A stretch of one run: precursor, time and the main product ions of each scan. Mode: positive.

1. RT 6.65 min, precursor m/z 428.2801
{"mass": [107.086, 121.029, 122.033, 145.100, 161.131, 162.054, 166.050, 167.056, 180.066, 207.101, 234.113, 266.139, 267.141, 428.281], "I": [2, 73, 5, 2, 2, 2, 18, 2, 13, 8, 2, 14, 3, 100]}

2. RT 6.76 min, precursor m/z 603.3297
{"mass": [229.084, 259.092, 273.065, 281.076, 291.193, 292.199, 313.142, 313.238, 314.108, 327.125, 335.125, 346.108, 349.142, 601.371], "I": [3, 2, 5, 3, 100, 23, 3, 3, 2, 3, 10, 6, 5, 3]}

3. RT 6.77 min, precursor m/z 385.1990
{"mass": [134.057, 157.102, 167.072, 181.093, 194.097, 212.102, 215.133, 220.036, 270.153, 272.101, 277.143, 282.135, 371.103, 385.198], "I": [5, 4, 7, 8, 7, 7, 5, 5, 6, 5, 8, 5, 5, 100]}

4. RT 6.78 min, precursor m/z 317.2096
{"mass": [81.030, 147.045, 161.063, 175.039, 203.034, 204.033, 217.051, 243.173, 259.097, 260.100, 261.108, 269.139, 286.075, 315.156], "I": [7, 8, 4, 14, 66, 5, 25, 7, 100, 31, 4, 4, 6, 13]}

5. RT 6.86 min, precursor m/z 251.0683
{"mass": [79.054, 129.072, 134.110, 148.040, 156.071, 175.084, 193.090, 195.063, 202.089, 214.079, 232.127, 233.149, 234.131, 251.068], "I": [4, 4, 4, 4, 4, 4, 4, 5, 4, 4, 5, 5, 4, 100]}

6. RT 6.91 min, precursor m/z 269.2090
{"mass": [142.065, 178.079, 180.079, 181.123, 198.122, 217.093, 224.998, 229.083, 238.143, 250.169, 251.069, 254.246, 257.068, 269.210], "I": [10, 3, 4, 5, 5, 5, 4, 4, 4, 4, 4, 4, 5, 100]}

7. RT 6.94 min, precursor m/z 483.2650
{"mass": [158.060, 181.089, 182.095, 196.111, 200.107, 201.111, 243.101, 244.061, 259.096, 266.156, 272.057, 465.251, 467.361, 483.263], "I": [9, 6, 8, 11, 100, 18, 2, 3, 10, 5, 5, 3, 5, 6]}

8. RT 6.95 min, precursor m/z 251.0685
{"mass": [87.083, 105.032, 110.975, 128.983, 179.069, 184.111, 194.099, 195.048, 196.111, 220.068, 234.026, 234.131, 249.140, 251.070], "I": [6, 6, 8, 6, 6, 5, 7, 11, 15, 5, 6, 6, 6, 100]}

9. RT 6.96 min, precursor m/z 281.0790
{"mass": [99.048, 157.023, 161.057, 184.072, 193.083, 198.971, 210.090, 221.037, 235.127, 240.093, 244.082, 249.094, 254.160, 281.076], "I": [8, 9, 8, 9, 10, 8, 9, 10, 10, 12, 8, 9, 8, 100]}

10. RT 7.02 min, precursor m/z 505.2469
{"mass": [181.088, 196.116, 222.091, 223.091, 229.085, 257.077, 259.095, 266.153, 281.077, 306.147, 307.146, 497.186, 503.191, 505.247], "I": [2, 2, 14, 2, 2, 2, 6, 5, 3, 20, 3, 2, 2, 100]}

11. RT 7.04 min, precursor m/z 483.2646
{"mass": [89.059, 158.060, 181.088, 182.096, 196.112, 200.107, 201.110, 251.069, 259.096, 266.154, 273.102, 467.361, 481.195, 483.267], "I": [5, 9, 6, 6, 20, 100, 12, 5, 11, 6, 6, 11, 5, 6]}

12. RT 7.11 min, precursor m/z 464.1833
{"mass": [222.089, 223.091, 265.083, 266.088, 464.184], "I": [16, 3, 100, 13, 71]}

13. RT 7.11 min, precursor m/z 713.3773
{"mass": [176.070, 197.045, 198.053, 365.138, 367.152, 368.184, 369.187, 370.191], "I": [17, 9, 12, 3, 14, 100, 23, 3]}

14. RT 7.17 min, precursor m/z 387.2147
{"mass": [131.050, 132.044, 133.052, 134.060, 135.063, 136.068, 149.047, 162.055, 163.063, 164.069, 194.083, 296.059, 341.173, 387.215], "I": [10, 15, 23, 26, 19, 9, 39, 19, 100, 54, 74, 19, 36, 32]}

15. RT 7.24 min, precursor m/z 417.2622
{"mass": [175.077, 195.071, 209.099, 256.129, 257.139, 313.256, 377.180, 383.177, 389.084, 415.173, 415.212, 415.246, 415.303, 417.262], "I": [2, 2, 2, 3, 3, 2, 2, 2, 7, 2, 2, 3, 43, 100]}

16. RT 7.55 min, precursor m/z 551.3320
{"mass": [196.114, 198.130, 200.110, 212.106, 250.160, 256.060, 266.154, 268.170, 269.174, 491.314, 492.318, 548.244, 549.245, 551.334], "I": [7, 11, 8, 10, 9, 9, 15, 100, 16, 13, 8, 19, 14, 84]}

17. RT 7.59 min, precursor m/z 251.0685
{"mass": [79.058, 105.072, 109.099, 118.920, 133.096, 154.944, 180.081, 182.102, 195.066, 218.994, 220.115, 228.986, 249.184, 251.068], "I": [7, 7, 7, 11, 7, 13, 10, 7, 15, 7, 9, 10, 7, 100]}

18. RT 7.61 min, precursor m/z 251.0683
{"mass": [154.066, 157.064, 180.072, 182.967, 193.099, 194.098, 195.065, 195.104, 196.108, 209.115, 210.127, 234.130, 246.987, 251.070], "I": [16, 13, 11, 14, 12, 33, 33, 10, 12, 14, 36, 27, 12, 100]}

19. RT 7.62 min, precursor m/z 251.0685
{"mass": [168.082, 181.086, 194.096, 195.064, 195.103, 206.099, 210.128, 220.110, 234.128, 235.135, 239.081, 245.110, 249.114, 251.070], "I": [11, 5, 8, 7, 11, 5, 20, 11, 10, 13, 5, 4, 5, 100]}

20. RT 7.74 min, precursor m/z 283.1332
{"mass": [131.048, 141.027, 150.034, 155.084, 159.037, 189.055, 196.116, 225.093, 236.057, 262.078, 265.061, 271.081, 280.085, 283.137], "I": [9, 16, 6, 10, 6, 23, 5, 13, 6, 66, 9, 100, 36, 7]}

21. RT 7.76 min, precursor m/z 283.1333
{"mass": [131.051, 177.047, 182.070, 189.056, 195.049, 196.112, 203.070, 210.067, 255.067, 262.074, 271.081, 272.079, 280.086, 283.130], "I": [14, 10, 14, 51, 8, 8, 10, 23, 11, 84, 100, 11, 13, 13]}

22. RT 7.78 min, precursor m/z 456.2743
{"mass": [115.075, 116.080, 121.027, 161.133, 175.039, 229.086, 230.090, 235.094, 245.194, 294.135, 313.256, 383.296, 384.298, 456.274], "I": [64, 5, 2, 2, 2, 14, 2, 3, 2, 7, 2, 6, 2, 100]}

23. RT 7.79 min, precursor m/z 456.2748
{"mass": [115.075, 116.078, 121.029, 161.134, 180.067, 229.085, 230.087, 235.097, 278.141, 294.134, 383.294, 386.139, 454.258, 456.275], "I": [72, 6, 6, 3, 2, 15, 2, 5, 2, 8, 3, 3, 6, 100]}

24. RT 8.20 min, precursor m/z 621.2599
{"mass": [181.089, 196.112, 266.153, 271.097, 310.107, 311.113, 321.146, 327.161, 338.103, 339.106, 340.120, 587.251, 605.266, 621.258], "I": [12, 14, 22, 58, 61, 17, 28, 52, 100, 26, 54, 22, 23, 56]}

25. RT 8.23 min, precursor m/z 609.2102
{"mass": [281.079, 282.081, 297.076, 299.090, 335.126, 336.130, 337.132, 338.102, 339.108, 349.142, 350.145, 367.153, 607.242, 609.209], "I": [65, 8, 3, 10, 100, 21, 3, 9, 2, 65, 13, 10, 15, 45]}

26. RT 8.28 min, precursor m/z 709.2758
{"mass": [187.076, 202.086, 203.034, 214.087, 259.096, 286.145, 404.113, 405.118, 460.176, 461.179, 478.188, 544.233, 545.238, 709.277], "I": [18, 63, 33, 100, 19, 20, 68, 20, 93, 38, 42, 93, 38, 50]}

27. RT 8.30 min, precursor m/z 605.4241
{"mass": [81.031, 125.057, 189.058, 243.174, 281.077, 344.229, 345.242, 346.245, 349.143, 350.147, 365.137, 501.235, 505.162, 605.424], "I": [1, 1, 1, 2, 3, 1, 8, 2, 13, 2, 3, 1, 2, 100]}

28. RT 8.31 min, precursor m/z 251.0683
{"mass": [118.919, 120.094, 184.112, 191.069, 194.095, 195.022, 195.062, 196.109, 208.115, 220.112, 225.128, 234.127, 235.137, 251.067], "I": [18, 8, 11, 18, 25, 13, 16, 13, 14, 24, 8, 8, 19, 100]}

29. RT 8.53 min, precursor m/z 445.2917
{"mass": [81.030, 125.058, 161.133, 241.157, 285.183, 286.186, 343.224, 344.232, 397.205, 403.188, 404.190, 443.237, 443.336, 445.296], "I": [20, 35, 17, 31, 55, 14, 100, 19, 18, 51, 15, 10, 24, 67]}

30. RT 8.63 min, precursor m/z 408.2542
{"mass": [86.024, 121.029, 147.068, 152.070, 161.132, 173.095, 180.067, 187.076, 188.080, 230.117, 231.123, 246.113, 247.116, 408.254], "I": [4, 9, 4, 4, 1, 3, 4, 13, 2, 5, 2, 46, 7, 100]}

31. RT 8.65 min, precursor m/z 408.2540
{"mass": [86.022, 108.080, 121.029, 147.069, 152.072, 164.071, 173.099, 180.066, 187.075, 188.079, 230.120, 246.114, 247.117, 408.254], "I": [10, 3, 43, 5, 7, 5, 6, 21, 13, 3, 10, 63, 6, 100]}

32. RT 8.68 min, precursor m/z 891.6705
{"mass": [161.132, 199.150, 313.276, 321.242, 323.150, 337.273, 365.270, 483.349, 493.329, 537.391, 595.397, 596.395, 614.443, 891.668], "I": [21, 14, 24, 26, 19, 26, 21, 18, 18, 19, 100, 46, 18, 34]}

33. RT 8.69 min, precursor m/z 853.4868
{"mass": [215.033, 231.103, 257.081, 259.100, 281.079, 313.146, 493.327, 494.330, 595.397, 596.402, 597.404, 598.410, 613.408, 808.003], "I": [2, 2, 7, 3, 4, 11, 12, 6, 100, 31, 10, 3, 3, 5]}

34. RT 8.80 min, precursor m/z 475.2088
{"mass": [86.096, 133.098, 163.147, 183.040, 203.077, 227.172, 229.085, 251.069, 325.142, 351.284, 361.758, 415.196, 473.274, 475.210], "I": [13, 3, 3, 3, 3, 4, 5, 5, 4, 4, 3, 5, 4, 100]}

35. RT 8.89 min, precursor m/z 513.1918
{"mass": [175.040, 225.058, 227.071, 228.074, 245.080, 259.043, 259.095, 260.047, 281.077, 411.125, 412.130, 510.287, 510.308, 513.192], "I": [3, 3, 8, 2, 8, 13, 2, 3, 2, 16, 4, 3, 3, 100]}

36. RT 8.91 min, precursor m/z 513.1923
{"mass": [175.035, 189.054, 227.072, 245.078, 257.082, 282.084, 313.142, 335.129, 411.124, 496.250, 510.250, 510.330, 511.240, 513.192], "I": [18, 16, 47, 37, 45, 31, 19, 19, 38, 17, 20, 22, 42, 100]}

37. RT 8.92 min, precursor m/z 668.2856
{"mass": [257.079, 271.096, 273.062, 287.125, 288.088, 297.064, 313.145, 313.273, 314.147, 325.058, 340.081, 345.241, 421.274, 668.288], "I": [10, 7, 7, 6, 20, 6, 37, 9, 8, 6, 18, 13, 10, 100]}

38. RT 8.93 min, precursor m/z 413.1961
{"mass": [85.064, 203.036, 227.070, 228.076, 255.064, 256.068, 273.078, 274.083, 311.130, 312.129, 329.140, 330.147, 357.141, 411.103], "I": [4, 6, 11, 6, 100, 13, 29, 5, 96, 13, 80, 12, 7, 5]}

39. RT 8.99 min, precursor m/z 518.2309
{"mass": [257.081, 258.088, 259.096, 281.085, 313.146, 340.121, 342.203, 357.127, 462.170, 463.172, 464.186, 477.227, 515.314, 518.233], "I": [7, 4, 23, 4, 24, 4, 7, 5, 4, 4, 4, 6, 5, 100]}

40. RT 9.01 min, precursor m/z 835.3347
{"mass": [213.054, 214.057, 229.085, 447.215, 475.211, 535.230, 547.232, 548.237, 575.228, 576.229, 607.259, 608.259, 609.259, 835.335], "I": [37, 8, 9, 10, 13, 13, 25, 13, 13, 9, 90, 47, 14, 100]}

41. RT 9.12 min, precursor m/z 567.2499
{"mass": [201.040, 218.097, 234.128, 235.134, 244.060, 248.142, 250.160, 251.165, 272.055, 273.062, 274.070, 521.207, 522.209, 567.250], "I": [8, 8, 15, 8, 55, 8, 46, 10, 100, 19, 21, 55, 23, 37]}

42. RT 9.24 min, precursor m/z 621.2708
{"mass": [242.120, 257.082, 297.112, 313.145, 340.115, 370.072, 381.204, 519.238, 521.255, 547.232, 549.250, 593.280, 619.260, 621.270], "I": [8, 7, 20, 27, 7, 12, 8, 7, 12, 16, 7, 7, 7, 100]}

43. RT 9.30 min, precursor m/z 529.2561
{"mass": [218.120, 231.103, 250.156, 333.113, 401.172, 403.154, 415.152, 416.159, 441.207, 458.206, 459.210, 487.209, 527.237, 529.258], "I": [4, 9, 12, 9, 4, 6, 17, 5, 7, 14, 9, 5, 9, 100]}

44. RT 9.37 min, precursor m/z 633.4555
{"mass": [217.120, 257.085, 259.165, 313.142, 334.124, 335.125, 336.128, 394.241, 403.188, 404.192, 500.825, 501.333, 630.438, 633.456], "I": [1, 1, 1, 1, 3, 2, 1, 1, 12, 2, 1, 1, 1, 100]}

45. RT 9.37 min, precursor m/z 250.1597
{"mass": [168.081, 180.080, 181.086, 194.096, 195.098, 196.113, 206.097, 212.069, 220.111, 221.115, 222.129, 234.130, 235.135, 250.160], "I": [5, 10, 22, 13, 7, 20, 11, 6, 47, 15, 7, 61, 23, 100]}

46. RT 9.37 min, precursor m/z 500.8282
{"mass": [109.103, 121.028, 121.101, 161.131, 173.131, 175.149, 185.133, 199.148, 229.193, 255.211, 297.261, 373.747, 498.395, 500.827], "I": [2, 3, 2, 3, 3, 3, 2, 3, 3, 2, 3, 3, 100, 40]}

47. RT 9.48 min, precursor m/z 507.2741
{"mass": [203.033, 215.033, 215.071, 229.050, 229.087, 243.102, 245.079, 257.082, 258.083, 271.097, 281.079, 313.144, 314.147, 507.274], "I": [3, 4, 3, 3, 4, 3, 3, 19, 4, 10, 4, 100, 19, 2]}

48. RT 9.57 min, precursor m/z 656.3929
{"mass": [181.089, 182.094, 196.113, 197.116, 212.108, 214.125, 233.080, 266.154, 284.166, 302.178, 303.177, 306.146, 373.237, 656.392], "I": [39, 12, 34, 9, 12, 26, 11, 21, 32, 26, 9, 47, 41, 100]}

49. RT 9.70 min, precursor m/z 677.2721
{"mass": [119.086, 162.131, 255.158, 295.124, 297.075, 302.175, 349.144, 367.209, 381.211, 403.188, 404.192, 405.200, 675.408, 677.275], "I": [4, 3, 3, 3, 5, 3, 4, 3, 3, 100, 32, 4, 3, 77]}

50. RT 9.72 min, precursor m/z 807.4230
{"mass": [403.189, 404.191, 405.193, 405.244, 427.225, 428.229, 429.230], "I": [52, 15, 3, 3, 100, 28, 3]}

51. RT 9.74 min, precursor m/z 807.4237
{"mass": [403.188, 404.194, 427.225, 428.228, 429.234], "I": [65, 16, 100, 33, 5]}

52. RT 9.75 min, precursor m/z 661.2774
{"mass": [198.125, 259.097, 281.080, 299.093, 308.160, 335.122, 373.236, 403.188, 404.191, 405.198, 612.262, 658.407, 659.414, 661.277], "I": [6, 3, 10, 3, 3, 4, 7, 100, 28, 4, 3, 19, 10, 3]}

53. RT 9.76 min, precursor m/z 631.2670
{"mass": [142.067, 182.096, 189.055, 196.113, 198.126, 266.154, 286.180, 334.116, 335.120, 403.186, 404.191, 421.195, 629.418, 631.265], "I": [5, 4, 4, 6, 10, 7, 7, 6, 7, 100, 34, 4, 5, 15]}

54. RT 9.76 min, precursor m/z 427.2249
{"mass": [119.086, 159.114, 165.092, 181.088, 237.108, 238.160, 243.110, 248.104, 301.082, 313.142, 381.222, 425.227, 425.271, 427.225], "I": [9, 9, 16, 16, 12, 9, 7, 9, 7, 8, 8, 11, 8, 100]}

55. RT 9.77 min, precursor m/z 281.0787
{"mass": [83.071, 95.088, 107.086, 109.103, 119.078, 121.101, 149.024, 149.072, 169.011, 169.159, 201.068, 213.087, 265.251, 281.075], "I": [8, 10, 10, 9, 8, 8, 11, 8, 9, 10, 10, 9, 8, 100]}

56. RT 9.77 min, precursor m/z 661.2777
{"mass": [198.128, 308.162, 313.142, 334.120, 373.235, 374.239, 403.190, 404.184, 612.251, 613.260, 614.304, 658.404, 659.406, 661.272], "I": [35, 33, 12, 14, 62, 17, 94, 18, 27, 14, 13, 100, 59, 81]}

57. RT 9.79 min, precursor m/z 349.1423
{"mass": [107.083, 125.055, 131.086, 133.100, 161.100, 161.135, 246.090, 248.149, 291.119, 296.747, 319.157, 345.218, 347.253, 349.145], "I": [3, 3, 4, 3, 3, 3, 3, 3, 3, 3, 3, 4, 14, 100]}

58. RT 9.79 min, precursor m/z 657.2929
{"mass": [373.236, 396.258, 427.230, 479.245, 481.224, 523.235, 524.241, 541.245, 584.255, 611.251, 612.255, 613.300, 614.307, 657.289], "I": [25, 16, 29, 14, 17, 21, 21, 14, 14, 100, 38, 40, 22, 70]}

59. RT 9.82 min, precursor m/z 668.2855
{"mass": [257.083, 271.100, 273.066, 283.093, 288.088, 313.144, 345.242, 354.129, 381.206, 382.205, 478.277, 600.220, 666.482, 668.283], "I": [22, 18, 22, 15, 32, 21, 27, 24, 67, 24, 19, 22, 17, 100]}

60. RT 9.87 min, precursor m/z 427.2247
{"mass": [119.087, 135.117, 161.130, 165.092, 191.178, 257.078, 297.111, 313.142, 314.148, 324.084, 381.207, 405.094, 425.379, 427.223], "I": [5, 6, 5, 8, 5, 9, 5, 35, 15, 5, 28, 5, 6, 100]}

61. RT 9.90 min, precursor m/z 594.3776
{"mass": [410.754, 431.182, 445.203, 446.206, 447.224, 460.229, 461.234, 467.295, 505.226, 523.835, 533.254, 580.382, 591.264, 594.377], "I": [3, 3, 3, 3, 3, 3, 4, 3, 4, 3, 6, 4, 3, 100]}

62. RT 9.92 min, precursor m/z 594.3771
{"mass": [410.753, 431.186, 445.203, 446.212, 460.223, 461.227, 505.224, 523.832, 533.256, 534.256, 580.376, 591.270, 592.267, 594.377], "I": [4, 2, 3, 3, 4, 5, 3, 4, 9, 3, 3, 5, 3, 100]}

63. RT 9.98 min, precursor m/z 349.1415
{"mass": [87.863, 99.080, 119.088, 121.100, 173.094, 179.142, 228.085, 243.165, 252.200, 281.072, 316.876, 325.186, 333.160, 349.145], "I": [3, 6, 3, 4, 4, 8, 3, 3, 3, 3, 3, 4, 3, 100]}

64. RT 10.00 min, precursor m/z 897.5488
{"mass": [250.160, 403.282, 404.287, 405.288, 514.232, 517.256, 518.260, 519.269], "I": [2, 100, 26, 4, 4, 55, 18, 3]}

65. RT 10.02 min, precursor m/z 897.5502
{"mass": [234.128, 250.156, 268.173, 403.285, 404.285, 405.286, 487.214, 517.255, 518.261, 531.241, 605.284, 606.282, 893.418, 894.410], "I": [6, 7, 6, 100, 30, 5, 5, 68, 24, 10, 11, 5, 5, 11]}

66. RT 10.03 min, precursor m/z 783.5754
{"mass": [403.188, 403.283, 404.190, 404.285, 405.287], "I": [13, 100, 4, 26, 4]}

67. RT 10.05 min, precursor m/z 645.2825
{"mass": [109.104, 217.121, 257.080, 265.084, 266.083, 297.143, 338.103, 403.190, 403.289, 519.399, 533.166, 577.222, 643.437, 645.286], "I": [6, 13, 7, 49, 8, 6, 7, 9, 11, 8, 6, 7, 6, 100]}

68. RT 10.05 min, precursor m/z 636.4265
{"mass": [168.082, 180.080, 181.088, 182.093, 196.112, 197.115, 224.108, 226.123, 238.161, 248.144, 266.155, 267.158, 284.165, 285.171], "I": [21, 15, 77, 15, 99, 12, 22, 10, 25, 9, 100, 28, 36, 10]}

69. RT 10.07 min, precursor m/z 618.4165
{"mass": [168.079, 180.080, 181.089, 182.095, 184.113, 196.113, 197.115, 218.094, 226.123, 233.123, 238.160, 248.147, 266.153, 267.153], "I": [27, 11, 32, 12, 11, 32, 12, 11, 19, 13, 25, 21, 100, 26]}

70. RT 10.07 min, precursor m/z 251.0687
{"mass": [133.005, 137.137, 182.097, 184.120, 195.064, 196.113, 199.846, 206.098, 220.114, 234.130, 235.135, 236.135, 237.141, 251.067], "I": [15, 16, 15, 16, 16, 84, 20, 33, 33, 63, 70, 18, 15, 100]}

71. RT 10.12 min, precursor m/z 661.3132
{"mass": [181.088, 196.112, 265.085, 351.157, 352.160, 381.204, 403.188, 419.219, 420.222, 421.228, 658.401, 659.303, 659.407, 661.313], "I": [2, 2, 7, 29, 6, 2, 2, 62, 19, 3, 2, 3, 1, 100]}

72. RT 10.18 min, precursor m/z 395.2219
{"mass": [167.089, 180.092, 182.109, 199.111, 259.133, 293.120, 295.132, 309.111, 337.182, 353.178, 365.175, 367.225, 393.204, 395.225], "I": [5, 5, 5, 5, 7, 5, 8, 5, 18, 9, 20, 6, 11, 100]}

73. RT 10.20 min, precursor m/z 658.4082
{"mass": [181.089, 196.112, 214.122, 229.085, 259.096, 266.149, 306.147, 307.158, 375.255, 376.260, 396.253, 403.183, 404.190, 658.411], "I": [26, 25, 8, 12, 10, 9, 43, 11, 20, 13, 9, 12, 9, 100]}

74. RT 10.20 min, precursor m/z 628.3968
{"mass": [147.116, 219.176, 333.240, 347.185, 403.192, 434.304, 506.321, 507.326, 526.329, 527.334, 607.443, 625.364, 625.438, 628.403], "I": [17, 25, 25, 30, 22, 28, 24, 19, 74, 17, 17, 16, 19, 100]}

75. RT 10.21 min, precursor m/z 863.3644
{"mass": [120.044, 213.054, 308.141, 475.212, 535.237, 575.267, 576.271, 603.261, 604.264, 635.290, 636.288, 637.318, 831.333, 863.369], "I": [16, 25, 34, 22, 18, 89, 29, 33, 17, 73, 52, 13, 13, 100]}

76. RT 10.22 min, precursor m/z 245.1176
{"mass": [107.968, 131.047, 132.053, 139.023, 163.050, 175.039, 177.055, 187.041, 188.067, 189.056, 190.057, 229.089, 243.111, 245.119], "I": [4, 22, 4, 4, 4, 8, 8, 20, 6, 79, 15, 4, 4, 100]}

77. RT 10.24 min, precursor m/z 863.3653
{"mass": [120.044, 163.087, 184.075, 191.082, 213.056, 308.140, 309.142, 356.246, 403.189, 529.255, 575.265, 635.284, 636.291, 863.362], "I": [35, 10, 7, 13, 7, 100, 17, 11, 9, 10, 14, 17, 7, 24]}

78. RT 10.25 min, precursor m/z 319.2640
{"mass": [113.944, 135.071, 163.115, 168.086, 175.112, 227.074, 243.121, 259.081, 273.143, 275.279, 281.078, 285.185, 291.164, 319.268], "I": [17, 16, 25, 16, 16, 19, 16, 26, 15, 19, 100, 18, 18, 57]}

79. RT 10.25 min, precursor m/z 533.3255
{"mass": [131.001, 168.082, 181.084, 211.075, 250.158, 252.175, 257.086, 260.100, 271.095, 313.144, 314.146, 367.270, 531.293, 531.403], "I": [16, 9, 9, 9, 15, 24, 19, 9, 20, 100, 29, 36, 9, 10]}

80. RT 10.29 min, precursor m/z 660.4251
{"mass": [196.113, 198.129, 245.079, 308.163, 313.144, 314.146, 334.116, 375.253, 381.209, 403.193, 417.207, 508.254, 658.408, 660.423], "I": [18, 27, 23, 51, 97, 15, 19, 54, 27, 29, 51, 15, 40, 100]}

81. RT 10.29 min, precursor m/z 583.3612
{"mass": [81.069, 217.122, 229.090, 230.094, 251.083, 301.142, 302.148, 327.160, 372.226, 373.238, 381.203, 381.294, 495.269, 583.353], "I": [6, 77, 8, 7, 6, 100, 27, 7, 12, 7, 7, 6, 7, 6]}

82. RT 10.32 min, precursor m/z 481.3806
{"mass": [132.999, 133.105, 177.089, 251.070, 261.183, 269.078, 296.127, 353.306, 419.145, 478.360, 479.214, 479.303, 479.352, 481.374], "I": [1, 1, 2, 16, 2, 4, 1, 3, 1, 1, 2, 2, 5, 100]}

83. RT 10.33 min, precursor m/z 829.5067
{"mass": [250.159, 252.172, 313.272, 519.290, 591.319, 661.388, 743.430, 744.437, 783.460, 784.461, 785.473, 811.503, 812.500, 829.504], "I": [19, 8, 11, 18, 9, 10, 12, 12, 40, 30, 11, 10, 11, 100]}

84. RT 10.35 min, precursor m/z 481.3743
{"mass": [147.119, 213.057, 237.101, 247.136, 251.069, 253.099, 259.105, 261.181, 269.077, 338.096, 353.307, 478.310, 479.282, 479.354], "I": [12, 12, 20, 14, 100, 21, 12, 21, 28, 17, 27, 14, 11, 51]}

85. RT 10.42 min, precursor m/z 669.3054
{"mass": [203.036, 231.067, 243.065, 255.065, 257.082, 258.082, 287.130, 311.126, 313.141, 314.147, 555.203, 556.206, 567.203, 669.305], "I": [14, 25, 28, 47, 100, 18, 17, 19, 68, 19, 54, 17, 31, 20]}

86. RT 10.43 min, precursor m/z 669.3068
{"mass": [231.064, 243.062, 255.067, 257.082, 311.128, 313.146, 314.150, 345.242, 349.146, 357.169, 555.204, 556.204, 567.205, 669.306], "I": [26, 30, 29, 83, 44, 78, 23, 47, 27, 32, 100, 30, 45, 20]}

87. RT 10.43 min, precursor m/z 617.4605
{"mass": [134.091, 147.117, 195.034, 203.070, 205.080, 267.064, 295.156, 377.266, 381.205, 382.208, 492.370, 615.420, 615.467, 617.460], "I": [1, 2, 1, 1, 1, 2, 1, 1, 5, 2, 1, 1, 1, 100]}

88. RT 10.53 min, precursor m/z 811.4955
{"mass": [123.116, 145.099, 150.066, 184.075, 220.112, 234.134, 235.129, 250.159, 252.177, 316.199, 519.293, 807.445, 807.513, 811.499], "I": [5, 3, 5, 9, 5, 10, 5, 19, 8, 4, 14, 4, 4, 100]}

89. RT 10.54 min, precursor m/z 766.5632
{"mass": [109.099, 135.118, 159.116, 186.112, 211.148, 252.172, 283.242, 295.244, 350.238, 352.256, 586.405, 604.422, 605.432, 766.563], "I": [4, 5, 6, 4, 3, 7, 4, 8, 6, 3, 7, 19, 5, 100]}

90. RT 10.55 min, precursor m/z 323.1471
{"mass": [185.058, 197.097, 213.055, 215.080, 239.065, 241.051, 241.091, 255.065, 281.076, 285.112, 294.077, 297.112, 311.121, 323.147], "I": [9, 11, 23, 10, 10, 10, 9, 31, 90, 16, 15, 19, 18, 100]}

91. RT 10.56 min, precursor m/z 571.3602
{"mass": [81.030, 161.131, 166.050, 217.120, 218.120, 289.176, 331.188, 335.124, 345.240, 346.244, 360.230, 361.235, 396.253, 571.353], "I": [11, 10, 11, 100, 8, 42, 21, 17, 31, 11, 28, 14, 14, 10]}

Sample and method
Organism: Citrus sinensis
Instrument: maXis 4G
Preparation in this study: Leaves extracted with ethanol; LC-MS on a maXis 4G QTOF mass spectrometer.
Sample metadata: extract: ethanol; material: leaf; method: maXis 4G LC-MS
Project: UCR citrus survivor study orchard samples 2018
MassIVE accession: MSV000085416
